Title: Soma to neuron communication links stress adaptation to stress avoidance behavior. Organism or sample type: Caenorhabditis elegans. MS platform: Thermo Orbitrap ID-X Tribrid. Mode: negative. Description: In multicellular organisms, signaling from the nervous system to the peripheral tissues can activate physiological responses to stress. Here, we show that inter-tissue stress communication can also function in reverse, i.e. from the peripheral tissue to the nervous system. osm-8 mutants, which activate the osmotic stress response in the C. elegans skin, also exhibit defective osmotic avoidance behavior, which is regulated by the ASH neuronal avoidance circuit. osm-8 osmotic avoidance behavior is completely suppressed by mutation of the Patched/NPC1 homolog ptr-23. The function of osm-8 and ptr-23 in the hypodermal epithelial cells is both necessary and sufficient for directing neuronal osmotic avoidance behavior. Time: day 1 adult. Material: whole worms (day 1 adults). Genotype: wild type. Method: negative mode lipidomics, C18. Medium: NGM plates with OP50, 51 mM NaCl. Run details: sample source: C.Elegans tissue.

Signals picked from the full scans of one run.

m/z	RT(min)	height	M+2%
325.1478	1.24	9.7e4	-
453.3218	1.24	7.6e4	-
551.2706	1.24	5.5e4	-
446.2024	1.32	3.0e5	-
514.0179	1.32	6.7e4	-
423.1518	1.32	6.3e4	-
448.0948	1.34	2.0e5	15
413.1964	1.34	1.8e5	-
294.1237	1.34	1.5e5	-
447.0633	1.34	1.5e5	-
421.0758	1.34	9.0e4	-
499.0919	1.34	8.0e4	-
498.2622	1.37	4.3e5	-
279.1089	1.37	1.0e5	-
424.2467	1.37	9.1e4	-
267.1963	1.39	9.3e4	-
347.1506	1.39	8.3e4	-
346.2594	1.39	8.0e4	-
474.2622	1.44	2.4e5	-
359.0471	1.47	4.0e5	-
360.0461	1.47	7.2e4	-
361.0440	1.47	5.0e4	-
301.0231	1.47	4.5e4	-
574.3147	1.50	1.5e5	-
547.0767	1.50	1.1e5	-
389.2693	1.52	5.2e4	-
450.2622	1.55	3.9e5	-
293.1794	1.55	1.9e5	-
336.9167	1.55	5.5e4	-
447.0830	1.55	5.0e4	-
467.2431	1.57	1.6e5	-
317.2120	1.57	1.4e5	-
428.2075	1.57	9.6e4	-
334.9194	1.57	9.0e4	-
394.9404	1.57	8.9e4	-
396.9376	1.57	5.3e4	-
361.1324	1.60	3.9e5	12
442.1386	1.60	1.5e5	-
315.1963	1.60	1.2e5	-
379.1431	1.60	1.0e5	-
297.0469	1.60	8.9e4	-
415.1196	1.60	7.9e4	-
439.1642	1.60	4.5e4	-
313.0783	1.62	2.1e5	-
525.2011	1.62	4.5e4	-
326.2335	1.65	7.2e4	-
391.2848	1.65	5.6e4	-
353.0909	1.67	2.4e5	-
350.2332	1.67	1.1e5	-
313.1808	1.67	6.0e4	-
301.2170	1.72	1.8e5	-
445.0659	1.72	1.2e5	-
311.1684	1.72	5.8e4	-
476.2777	1.75	1.9e5	-
507.0302	1.75	1.6e5	35
453.1563	1.75	8.6e4	-
504.3328	1.75	5.7e4	-
682.3329	1.77	2.0e5	-
764.3359	1.77	5.7e4	-
531.2443	1.77	5.6e4	-
1141.6463	1.77	4.6e4	-
314.2334	1.80	4.7e5	-
271.2276	1.80	2.9e5	-
319.2276	1.80	2.8e5	-
586.3145	1.80	7.5e4	-
283.0796	1.80	6.3e4	-
538.3145	1.82	1.3e5	-
526.2935	1.82	1.0e5	-
580.2653	1.82	8.7e4	-
269.2120	1.85	4.6e5	-
475.1143	1.85	1.2e5	-
603.3037	1.85	7.3e4	-
603.3386	1.85	6.9e4	-
298.2385	1.85	4.9e4	-
302.2334	1.87	4.1e5	-
383.1380	1.87	2.2e5	-
683.3361	1.87	8.1e4	-
296.2229	1.87	7.6e4	-
630.3867	1.87	5.4e4	-
358.2595	1.87	5.3e4	-
324.1160	1.90	6.7e4	-
698.3668	1.90	6.1e4	-
277.2170	1.90	5.7e4	-
421.2261	1.93	1.8e5	-
658.3330	1.93	6.3e4	-
464.2777	1.95	1.2e5	-
474.2621	1.98	2.9e5	-
436.2465	1.98	1.5e5	-
276.1603	1.98	6.5e4	-
526.3145	2.00	2.7e5	-
303.1533	2.00	1.1e5	-
293.2120	2.00	9.8e4	-
340.2489	2.00	8.3e4	-
526.2575	2.03	8.6e4	-
405.2488	2.03	7.7e4	-
564.3302	2.05	1.0e5	-
254.2204	2.05	4.6e4	-
376.2488	2.08	2.2e5	-
474.8485	2.08	5.0e4	-
256.1996	2.10	6.6e4	-
424.2464	2.13	4.3e5	-
321.2432	2.13	2.1e5	-
346.1445	2.13	1.1e5	-
270.2153	2.13	9.3e4	-
351.1659	2.13	9.1e4	-
325.1841	2.13	7.9e4	-
281.2120	2.13	6.4e4	-
376.1689	2.13	4.7e4	-
268.2280	2.15	2.0e5	-
450.2620	2.15	1.2e5	-
644.4022	2.15	9.5e4	-
304.2046	2.15	6.3e4	-
314.2335	2.15	6.3e4	-
437.1477	2.15	6.2e4	-
369.2101	2.15	4.8e4	-
473.2830	2.18	2.7e5	-
352.2489	2.18	2.0e5	-
605.3178	2.18	4.8e4	-
500.2777	2.20	4.3e5	-
552.3302	2.20	3.2e5	-
374.0435	2.20	1.6e5	-
312.2542	2.20	1.2e5	-
317.1544	2.20	6.3e4	-
575.2705	2.20	5.9e4	-
256.2280	2.20	5.0e4	-
435.1511	2.23	3.9e5	-
350.2366	2.23	1.6e5	-
375.0416	2.23	1.5e5	-
372.2751	2.23	1.4e5	-
310.2385	2.23	1.2e5	-
433.0658	2.23	1.0e5	-
684.3483	2.23	8.3e4	-
309.2433	2.23	6.2e4	-
293.0876	2.23	6.2e4	-
437.2023	2.23	4.6e4	-
510.2186	2.23	4.5e4	-
516.1573	2.26	5.5e4	-
390.2645	2.26	4.9e4	-
545.2599	2.28	5.4e4	-
378.2645	2.31	3.9e5	-
292.0899	2.31	9.0e4	-
308.1214	2.33	4.2e5	8
361.1324	2.33	2.5e5	-
450.2622	2.33	1.2e5	-
285.2433	2.36	2.3e5	-
433.3166	2.36	5.0e4	-
379.1432	2.36	4.7e4	-
257.2120	2.38	9.6e4	-
622.3329	2.38	7.5e4	-
575.1080	2.41	1.0e5	-
250.1447	2.41	7.2e4	-
596.3338	2.43	9.6e4	-
366.2645	2.43	6.3e4	-
558.2808	2.46	1.1e5	-
504.3088	2.48	5.4e4	-
565.0673	2.51	1.8e5	-
660.3488	2.51	1.4e5	-
294.2436	2.51	6.6e4	-
581.3200	2.51	6.5e4	-
377.1638	2.51	6.1e4	-
532.3040	2.53	6.0e4	-
575.0930	2.53	5.3e4	-
367.0886	2.56	1.2e5	-
339.1995	2.58	7.4e4	-
409.2591	2.58	6.6e4	-
582.0804	2.58	5.3e4	-
559.3119	2.58	4.8e4	-
295.2276	2.61	2.4e5	-
501.0740	2.61	1.4e5	-
470.3479	2.64	6.3e4	-
300.1531	2.64	5.8e4	-
273.1858	2.66	4.3e5	-
271.2276	2.66	3.7e5	-
323.2589	2.66	1.2e5	-
504.2726	2.71	1.5e5	-
342.2777	2.71	4.5e4	-
282.2437	2.74	3.6e5	-
318.2203	2.74	2.4e5	37
328.2491	2.74	2.3e5	-
467.3373	2.74	4.9e4	-
311.1134	2.74	4.6e4	-
380.2357	2.76	9.7e4	-
360.2750	2.76	5.9e4	-
390.2645	2.76	5.0e4	-
469.2288	2.76	4.7e4	-
372.2752	2.79	1.1e5	-
546.2810	2.79	6.5e4	-
324.2542	2.79	5.9e4	-
519.0847	2.79	4.7e4	-
445.2802	2.79	4.6e4	-
312.2542	2.81	2.3e5	-
517.2650	2.81	9.2e4	-
381.2622	2.81	7.4e4	-
473.2745	2.81	7.2e4	-
536.2987	2.84	1.0e5	-
535.2757	2.84	9.2e4	-
799.0078	2.84	8.3e4	-
686.3641	2.84	6.5e4	-
730.3522	2.84	6.4e4	-
432.2315	2.84	5.6e4	-
